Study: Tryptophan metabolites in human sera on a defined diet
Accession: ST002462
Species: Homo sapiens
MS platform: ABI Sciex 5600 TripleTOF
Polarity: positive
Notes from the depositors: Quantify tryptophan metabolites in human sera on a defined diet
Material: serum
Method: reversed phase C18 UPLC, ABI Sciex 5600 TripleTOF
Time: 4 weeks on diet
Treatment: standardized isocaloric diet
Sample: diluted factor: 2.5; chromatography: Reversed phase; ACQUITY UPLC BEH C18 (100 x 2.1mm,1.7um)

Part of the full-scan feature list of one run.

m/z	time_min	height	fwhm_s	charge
96.052	2.99	1.7e2	34	-
230.126	2.99	1.6e2	28	-
109.037	2.99	1.4e2	32	-
351.343	2.99	1.3e2	30	-
213.120	2.99	1.1e2	16	-
255.260	2.99	1.1e2	39	-
186.133	3.03	1.2e2	41	-
174.129	3.03	7.6e1	21	-
160.111	3.07	6.1e2	14	-
102.100	3.07	6.1e2	11	-
91.061	3.07	4.7e2	9	-
113.070	3.07	4.0e2	11	-
157.113	3.07	3.4e2	11	-
204.111	3.07	7.0e1	18	-
149.074	3.11	2.0e2	21	-
274.044	3.11	1.8e2	23	-
121.075	3.11	1.6e2	28	-
384.345	3.11	1.4e2	9	-
226.102	3.11	8.7e1	18	-
207.197	3.11	7.7e1	25	-
224.096	3.11	6.3e1	23	-
100.049	3.11	5.7e1	18	-
218.011	3.15	3.2e2	7	-
199.118	3.15	2.4e2	18	-
187.994	3.15	1.2e2	11	-
371.367	3.15	7.8e1	16	-
112.086	3.18	2.5e2	9	-
142.100	3.18	2.3e2	7	-
175.136	3.18	1.7e2	14	-
111.972	3.18	7.7e1	14	-
241.148	3.18	7.3e1	16	-
75.950	3.18	4.7e1	32	-
185.101	3.22	6.4e2	16	-
158.097	3.22	5.2e2	7	-
180.082	3.22	3.3e2	14	-
167.087	3.22	2.2e2	23	-
140.084	3.22	1.4e2	12	-
70.070	3.22	1.2e2	14	-
107.058	3.22	8.3e1	21	-
121.040	3.26	3.8e2	9	-
173.097	3.26	3.6e2	12	-
197.149	3.26	3.3e2	7	-
127.086	3.26	3.0e2	12	-
156.981	3.26	2.5e2	53	-
184.116	3.26	2.5e2	23	-
358.246	3.26	1.8e2	23	-
111.053	3.26	1.6e2	9	-
153.075	3.26	1.6e2	18	-
200.095	3.26	1.6e2	34	-
243.909	3.26	1.3e2	21	-
227.165	3.26	1.2e2	14	-
132.014	3.26	1.2e2	7	-
225.982	3.26	1.1e2	12	-
125.997	3.26	1.1e2	16	-
159.128	3.26	9.0e1	46	-
177.077	3.26	7.8e1	30	-
88.084	3.26	7.3e1	18	-
141.104	3.30	1.0e2	18	-
217.126	3.34	5.8e2	9	-
235.196	3.34	2.7e2	18	-
139.088	3.34	2.6e2	9	-
297.293	3.34	2.6e2	11	-
262.887	3.34	2.1e2	14	-
162.014	3.34	2.1e2	11	-
258.916	3.34	1.9e2	28	-
107.959	3.34	1.8e2	57	-
194.138	3.34	1.8e2	25	-
73.950	3.34	1.7e2	37	-
138.994	3.34	1.7e2	11	-
195.141	3.34	1.5e2	25	-
246.889	3.34	1.5e2	14	-
133.942	3.34	1.5e2	23	-
243.913	3.34	1.4e2	37	-
201.977	3.34	1.2e2	16	-
225.985	3.34	1.2e2	28	-
303.919	3.34	1.2e2	32	-
279.191	3.34	1.1e2	23	-
171.166	3.34	1.1e2	21	-
199.163	3.34	1.1e2	21	-
181.950	3.34	1.1e2	34	-
127.160	3.34	9.8e1	32	-
215.995	3.34	9.7e1	16	-
135.939	3.34	9.2e1	14	-
111.089	3.34	9.2e1	23	-
165.107	3.34	9.2e1	18	-
163.128	3.34	8.0e1	28	-
128.119	3.34	7.4e1	16	-
135.093	3.34	7.3e1	18	-
129.966	3.34	6.9e1	23	-
95.057	3.34	6.4e1	83	-
260.968	3.34	6.2e1	28	-
260.912	3.34	5.8e1	21	-
105.963	3.34	5.4e1	21	-
126.103	3.38	2.3e2	14	-
171.080	3.41	2.4e2	14	-
101.068	3.41	1.1e2	14	-
81.058	3.41	3.6e1	14	-
111.126	3.41	3.2e1	14	-
142.100	3.45	7.9e2	7	-
170.098	3.45	4.1e2	11	-
158.133	3.45	3.0e2	9	-
68.998	3.45	5.6e1	37	-
122.975	3.49	1.5e2	30	-
153.070	3.49	1.4e2	23	-
137.076	3.49	1.3e2	39	-
202.973	3.49	1.1e2	34	-
209.962	3.49	8.2e1	16	-
132.016	3.49	6.1e1	37	-
393.342	3.49	5.6e1	23	-
122.071	3.49	4.7e1	25	-
81.942	3.49	4.5e1	16	-
194.102	3.53	6.3e2	9	-
183.096	3.53	2.8e2	16	-
115.085	3.53	1.7e2	34	-
148.092	3.53	1.3e2	18	-
97.073	3.53	1.1e2	37	-
185.112	3.53	9.5e1	32	-
80.029	3.53	5.0e1	18	-
171.127	3.61	8.6e1	12	-
187.081	3.64	2.6e2	16	-
121.038	3.64	2.3e2	14	-
383.339	3.64	1.9e2	14	-
384.347	3.64	1.6e2	12	-
152.086	3.64	1.5e2	32	-
124.050	3.64	1.5e2	18	-
211.131	3.64	1.3e2	23	-
322.908	3.64	1.1e2	30	-
100.942	3.64	1.0e2	25	-
113.142	3.64	8.2e1	53	-
143.095	3.64	8.2e1	37	-
143.125	3.64	7.4e1	18	-
146.132	3.64	5.0e1	14	-
72.086	3.68	7.8e2	14	-
155.017	3.68	4.3e2	12	-
128.082	3.68	3.9e2	9	-
81.023	3.68	6.5e1	64	-
69.015	3.68	4.6e1	18	-
166.103	3.72	5.5e2	9	-
261.161	3.72	3.3e2	23	-
194.139	3.72	1.9e2	37	-
139.053	3.72	1.7e2	21	-
161.987	3.72	1.6e2	32	-
184.113	3.72	1.6e2	7	-
109.038	3.72	1.3e2	18	-
133.042	3.72	1.1e2	16	-
258.125	3.72	9.7e1	11	-
154.982	3.72	9.0e1	126	-
146.947	3.72	7.3e1	64	-
128.119	3.72	7.3e1	21	-
158.481	3.72	7.1e1	14	-
100.120	3.72	5.9e1	14	-
239.175	3.76	5.5e2	9	-
210.947	3.76	4.6e2	23	-
147.058	3.76	1.4e2	23	-
168.118	3.76	6.8e1	30	-
104.079	3.76	6.1e1	32	-
182.100	3.80	8.1e2	11	-
353.358	3.80	6.5e2	18	-
118.097	3.80	6.2e2	21	-
391.331	3.80	6.0e2	11	-
126.975	3.80	5.3e2	21	-
225.283	3.80	4.8e2	11	-
149.037	3.80	4.8e2	21	-
195.123	3.80	4.6e2	11	-
270.921	3.80	4.2e2	11	-
219.199	3.80	3.6e2	18	-
127.051	3.80	3.6e2	16	-
187.079	3.80	3.4e2	18	-
136.934	3.80	3.2e2	16	-
177.967	3.80	3.2e2	16	-
371.147	3.80	3.1e2	11	-
128.983	3.80	3.1e2	11	-
156.117	3.80	3.1e2	11	-
392.336	3.80	3.0e2	9	-
121.075	3.80	3.0e2	14	-
351.347	3.80	2.9e2	14	-
141.082	3.80	2.7e2	11	-
383.344	3.80	2.7e2	11	-
119.059	3.80	2.5e2	16	-
146.075	3.80	2.5e2	14	-
279.125	3.80	2.4e2	28	-
151.125	3.80	2.4e2	14	-
135.957	3.80	2.4e2	9	-
91.061	3.80	2.3e2	14	-
290.916	3.80	2.3e2	9	-
98.991	3.80	2.3e2	32	-
279.193	3.80	2.3e2	9	-
275.920	3.80	2.3e2	30	-
132.114	3.80	2.1e2	16	-
144.079	3.80	2.1e2	14	-
235.195	3.80	1.8e2	11	-
158.170	3.80	1.7e2	9	-
202.129	3.80	1.7e2	23	-
148.109	3.80	1.6e2	21	-
147.127	3.80	1.6e2	23	-
227.965	3.80	1.5e2	18	-
193.940	3.80	1.5e2	25	-
221.177	3.80	1.5e2	16	-
314.179	3.80	1.5e2	11	-
217.882	3.80	1.5e2	9	-
288.934	3.80	1.4e2	14	-
111.974	3.80	1.4e2	16	-
196.933	3.80	1.4e2	21	-
125.107	3.80	1.4e2	14	-
188.110	3.80	1.4e2	14	-
107.058	3.80	1.2e2	14	-
135.129	3.80	1.2e2	21	-
191.954	3.80	1.2e2	32	-
153.143	3.80	1.0e2	28	-
201.980	3.80	9.6e1	18	-
102.064	3.80	8.6e1	16	-
123.127	3.80	8.5e1	21	-
84.086	3.80	7.8e1	23	-
82.020	3.80	7.7e1	30	-
105.043	3.80	6.9e1	34	-
136.074	3.84	5.8e2	18	-
163.091	3.84	4.7e2	9	-
465.504	3.84	2.8e2	25	-
153.106	3.84	2.6e2	16	-
55.011	3.84	2.5e2	18	-
129.066	3.84	1.6e2	18	-
171.099	3.84	1.6e2	18	-
155.097	3.84	1.5e2	41	-
180.084	3.84	1.4e2	14	-
61.012	3.84	1.2e2	120	-
93.077	3.84	1.1e2	11	-
169.109	3.84	1.1e2	16	-
125.977	3.84	1.0e2	11	-
107.094	3.84	7.4e1	14	-
224.095	3.84	6.8e1	23	-
189.028	3.84	5.0e1	30	-
213.135	3.87	7.8e2	16	-
236.967	3.87	5.0e2	25	-
234.118	3.87	2.7e2	23	-
151.053	3.87	2.4e2	14	-
139.088	3.87	1.8e2	14	-
132.078	3.87	1.8e2	23	-
223.089	3.87	1.8e2	23	-
103.964	3.87	1.6e2	12	-
212.997	3.87	1.4e2	28	-
309.876	3.87	1.3e2	14	-
271.293	3.87	1.3e2	14	-
113.069	3.87	1.2e2	16	-
160.980	3.87	1.2e2	30	-
197.936	3.87	1.2e2	34	-
218.953	3.87	1.2e2	16	-
123.090	3.87	1.1e2	14	-
218.135	3.87	1.1e2	9	-
154.103	3.87	9.8e1	37	-
170.133	3.87	8.8e1	53	-
163.126	3.87	8.6e1	53	-
144.997	3.87	7.1e1	30	-
121.111	3.87	6.5e1	51	-
231.146	3.91	3.1e2	9	-
149.073	3.91	6.1e1	14	-
75.049	3.95	9.2e1	21	-
227.165	4.03	6.9e1	18	-
182.098	4.07	2.9e2	9	-
170.135	4.07	2.1e2	18	-
72.086	4.07	1.7e2	14	-
142.099	4.07	1.4e2	28	-
105.078	4.10	7.4e2	9	-
133.078	4.10	3.2e2	16	-
79.060	4.10	2.4e2	16	-
166.102	4.10	1.8e2	11	-
239.264	4.10	1.3e2	9	-
134.083	4.10	7.9e1	21	-
155.085	4.14	6.2e2	18	-
137.073	4.14	4.8e2	7	-
87.051	4.14	2.9e2	11	-
81.076	4.14	2.4e2	14	-
109.074	4.14	2.2e2	9	-
166.067	4.14	1.5e2	14	-
127.087	4.14	1.3e2	18	-
138.069	4.14	1.3e2	16	-
207.972	4.14	5.9e1	32	-
257.204	4.14	5.6e1	28	-
371.147	4.18	2.7e2	7	-
258.128	4.18	2.5e2	55	-
239.115	4.18	1.3e2	14	-
202.130	4.18	1.3e2	14	-
229.168	4.18	1.2e2	25	-
98.069	4.18	9.1e1	21	-
351.345	4.18	8.0e1	51	-
165.071	4.18	6.0e1	21	-
238.966	4.18	5.6e1	18	-
162.012	4.18	5.2e1	23	-
172.010	4.22	1.2e2	23	-
241.910	4.22	7.1e1	18	-
77.044	4.22	6.6e1	28	-
75.951	4.22	5.9e1	28	-
153.106	4.30	6.2e2	9	-
84.003	4.30	1.5e2	71	-
171.117	4.30	1.3e2	23	-
313.178	4.30	9.7e1	21	-
91.512	4.30	5.7e1	92	-
305.192	4.33	7.4e2	7	-
195.933	4.33	6.4e2	62	-
111.089	4.33	6.3e2	11	-
174.131	4.33	6.3e2	11	-
186.976	4.33	5.6e2	55	-
113.973	4.33	5.4e2	69	-
143.972	4.33	4.6e2	48	-
141.972	4.33	4.2e2	53	-
219.198	4.33	3.9e2	37	-
208.966	4.33	3.9e2	62	-
157.982	4.33	3.5e2	53	-
175.994	4.33	3.4e2	11	-
220.205	4.33	3.3e2	14	-
225.284	4.33	2.8e2	14	-
172.994	4.33	2.5e2	11	-
341.137	4.33	2.5e2	9	-
117.969	4.33	2.4e2	21	-
91.061	4.33	2.2e2	32	-
392.335	4.33	2.2e2	9	-
235.194	4.33	2.1e2	9	-
195.119	4.33	2.0e2	16	-
90.954	4.33	2.0e2	34	-
187.080	4.33	1.9e2	44	-
279.126	4.33	1.9e2	23	-
239.263	4.33	1.9e2	9	-
196.936	4.33	1.9e2	11	-
124.098	4.33	1.8e2	28	-
197.931	4.33	1.8e2	39	-
172.152	4.33	1.6e2	23	-
371.361	4.33	1.5e2	25	-
223.086	4.33	1.5e2	21	-
133.941	4.33	1.5e2	14	-
200.093	4.33	1.4e2	57	-
261.161	4.33	1.4e2	28	-
87.951	4.33	1.4e2	32	-
182.980	4.33	1.3e2	46	-
171.098	4.33	1.3e2	30	-
87.052	4.33	1.2e2	7	-
185.945	4.33	1.2e2	23	-
137.076	4.33	1.1e2	14	-
161.113	4.33	1.1e2	32	-
84.953	4.33	1.1e2	25	-
83.946	4.33	1.1e2	11	-
125.997	4.33	1.1e2	30	-
125.977	4.33	1.1e2	32	-
93.078	4.33	1.1e2	32	-
215.993	4.33	1.0e2	16	-
129.983	4.33	9.6e1	51	-
118.948	4.33	8.8e1	78	-
223.194	4.33	8.0e1	28	-
186.003	4.33	7.3e1	14	-
126.103	4.33	6.0e1	32	-
137.999	4.37	6.5e1	25	-
79.005	4.37	6.0e1	44	-
68.999	4.37	6.0e1	30	-
107.059	4.41	2.2e2	14	-
157.103	4.41	2.0e2	18	-
143.094	4.41	1.4e2	14	-
135.056	4.41	1.4e2	11	-
219.089	4.41	1.4e2	44	-
221.177	4.41	1.2e2	32	-
209.965	4.41	9.5e1	25	-
178.142	4.41	7.9e1	23	-
88.083	4.41	6.2e1	14	-
179.087	4.45	7.7e1	23	-
367.345	4.45	6.1e1	28	-
139.977	4.45	4.5e1	14	-
137.109	4.49	4.1e2	30	-
155.122	4.49	3.2e2	18	-
220.136	4.49	2.5e2	71	-
119.096	4.49	1.8e2	16	-
139.020	4.49	1.5e2	9	-
184.905	4.49	1.4e2	11	-
140.001	4.49	1.2e2	71	-
139.053	4.49	1.2e2	30	-
191.957	4.49	1.1e2	14	-
371.145	4.49	1.1e2	18	-
185.138	4.49	8.7e1	25	-
163.091	4.49	8.6e1	32	-
100.120	4.49	8.6e1	64	-
198.097	4.49	7.2e1	25	-
111.126	4.49	6.9e1	37	-
121.039	4.49	6.4e1	28	-
200.150	4.49	6.2e1	11	-
227.223	4.49	4.1e1	16	-
142.136	4.53	7.7e2	14	-
125.107	4.53	5.2e2	12	-
143.121	4.53	2.6e2	11	-
181.101	4.53	1.2e2	32	-
97.109	4.53	1.0e2	9	-
177.075	4.53	6.2e1	18	-
186.134	4.56	6.3e1	18	-
198.132	4.56	5.1e1	25	-
180.119	4.60	3.0e2	11	-
335.166	4.60	2.9e2	60	-
217.884	4.60	9.6e1	28	-
229.165	4.60	7.2e1	16	-
258.919	4.64	2.7e2	9	-
336.171	4.64	2.5e2	14	-
243.913	4.64	2.2e2	11	-
172.116	4.64	2.1e2	16	-
101.972	4.64	2.1e2	28	-
188.089	4.64	1.9e2	28	-
139.124	4.64	1.9e2	16	-
